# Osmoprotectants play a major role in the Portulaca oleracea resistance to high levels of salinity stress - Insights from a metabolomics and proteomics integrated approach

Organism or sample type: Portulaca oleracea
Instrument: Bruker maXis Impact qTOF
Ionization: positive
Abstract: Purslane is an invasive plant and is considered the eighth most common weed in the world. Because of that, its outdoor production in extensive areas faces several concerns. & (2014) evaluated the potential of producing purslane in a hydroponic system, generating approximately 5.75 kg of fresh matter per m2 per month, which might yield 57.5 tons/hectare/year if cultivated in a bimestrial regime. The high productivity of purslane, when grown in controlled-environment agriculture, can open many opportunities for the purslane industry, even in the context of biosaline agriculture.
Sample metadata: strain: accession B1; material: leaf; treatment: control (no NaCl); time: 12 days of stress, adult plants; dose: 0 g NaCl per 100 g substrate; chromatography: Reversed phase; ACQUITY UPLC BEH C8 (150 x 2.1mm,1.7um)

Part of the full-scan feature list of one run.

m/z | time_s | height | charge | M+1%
910.484 | 65 | 9.7e2 | - | -
409.382 | 65 | 8.7e2 | - | -
291.195 | 66 | 1.6e3 | - | -
1076.900 | 66 | 1.3e3 | 3 | 194
920.521 | 66 | 1.3e3 | 1 | 76
1082.570 | 66 | 1.3e3 | 3 | 126
425.135 | 66 | 9.3e2 | - | -
433.332 | 66 | 8.0e2 | - | -
904.527 | 66 | 1.6e3 | - | -
939.493 | 66 | 1.1e3 | 1 | 81
699.356 | 66 | 9.4e2 | - | -
377.325 | 66 | 9.3e2 | - | -
909.481 | 67 | 1.6e3 | - | -
907.465 | 67 | 1.2e3 | - | -
315.154 | 67 | 9.3e2 | - | -
867.623 | 67 | 9.0e2 | - | -
344.228 | 67 | 1.2e3 | - | -
371.102 | 67 | 8.4e2 | - | -
955.185 | 67 | 7.9e2 | - | -
371.163 | 68 | 1.8e3 | - | -
341.270 | 68 | 1.4e3 | - | -
756.454 | 68 | 8.8e2 | - | -
723.017 | 68 | 8.1e2 | - | -
299.258 | 68 | 7.9e2 | - | -
758.887 | 68 | 7.8e2 | - | -
332.281 | 68 | 1.2e3 | - | -
340.282 | 68 | 1.2e3 | - | -
1276.380 | 68 | 9.8e2 | 3 | 118
780.557 | 68 | 8.2e2 | - | -
337.235 | 68 | 8.2e2 | - | -
349.182 | 69 | 1.5e3 | - | -
424.363 | 69 | 1.1e3 | - | -
376.306 | 69 | 1.6e3 | - | -
343.296 | 69 | 1.1e3 | - | -
360.324 | 69 | 1.1e3 | - | -
957.786 | 69 | 9.4e2 | - | -
315.195 | 69 | 9.2e2 | - | -
758.550 | 69 | 9.1e2 | - | -
363.310 | 69 | 8.2e2 | - | -
954.682 | 69 | 8.0e2 | - | -
468.390 | 70 | 1.0e3 | - | -
671.370 | 70 | 9.0e2 | - | -
810.081 | 70 | 8.6e2 | - | -
1276.045 | 70 | 8.3e2 | - | -
779.398 | 70 | 1.5e3 | 1 | 58
294.212 | 70 | 1.1e3 | - | -
1023.319 | 70 | 9.7e2 | - | -
363.195 | 70 | 8.8e2 | - | -
308.194 | 70 | 8.0e2 | - | -
532.348 | 71 | 9.7e2 | - | -
838.601 | 71 | 9.3e2 | - | -
310.203 | 71 | 9.3e2 | - | -
556.441 | 71 | 9.2e2 | - | -
347.220 | 71 | 1.8e3 | - | -
619.435 | 71 | 1.4e3 | - | -
1023.070 | 71 | 1.3e3 | 2 | 73
618.429 | 71 | 1.1e3 | - | -
385.180 | 71 | 8.7e2 | - | -
957.285 | 71 | 8.2e2 | - | -
359.316 | 72 | 8.0e2 | - | -
1018.813 | 72 | 1.3e3 | - | -
797.583 | 72 | 1.3e3 | - | -
1022.821 | 72 | 1.3e3 | - | -
438.379 | 72 | 1.1e3 | - | -
1363.758 | 72 | 1.1e3 | - | -
815.051 | 72 | 1.1e3 | - | -
1369.099 | 72 | 1.0e3 | 3 | 124
1043.835 | 72 | 8.2e2 | - | -
762.391 | 73 | 1.4e3 | - | -
1363.422 | 73 | 1.0e3 | 1 | 62
299.260 | 73 | 9.1e2 | - | -
672.425 | 73 | 8.2e2 | - | -
309.241 | 73 | 1.5e3 | - | -
1364.093 | 73 | 1.2e3 | - | -
1018.562 | 73 | 1.0e3 | 2 | 112
926.164 | 73 | 8.6e2 | - | -
330.176 | 73 | 8.2e2 | - | -
295.226 | 74 | 1.2e3 | - | -
349.235 | 74 | 1.1e3 | - | -
674.462 | 74 | 9.9e2 | - | -
615.404 | 74 | 1.7e3 | 1 | 62
695.391 | 74 | 1.5e3 | - | -
760.481 | 74 | 1.2e3 | - | -
518.325 | 74 | 9.7e2 | - | -
486.306 | 74 | 9.7e2 | - | -
1040.337 | 74 | 9.6e2 | - | -
1386.448 | 74 | 8.0e2 | - | -
1039.585 | 75 | 1.2e3 | 2 | 83
1385.779 | 75 | 9.4e2 | - | -
751.538 | 75 | 9.2e2 | - | -
779.453 | 75 | 1.8e3 | - | -
345.133 | 75 | 1.5e3 | - | -
749.440 | 75 | 1.2e3 | - | -
539.317 | 75 | 8.8e2 | - | -
700.843 | 75 | 8.7e2 | - | -
1386.111 | 75 | 8.4e2 | - | -
691.405 | 75 | 8.3e2 | - | -
774.496 | 76 | 1.6e3 | - | -
620.440 | 76 | 9.2e2 | - | -
925.662 | 76 | 8.6e2 | - | -
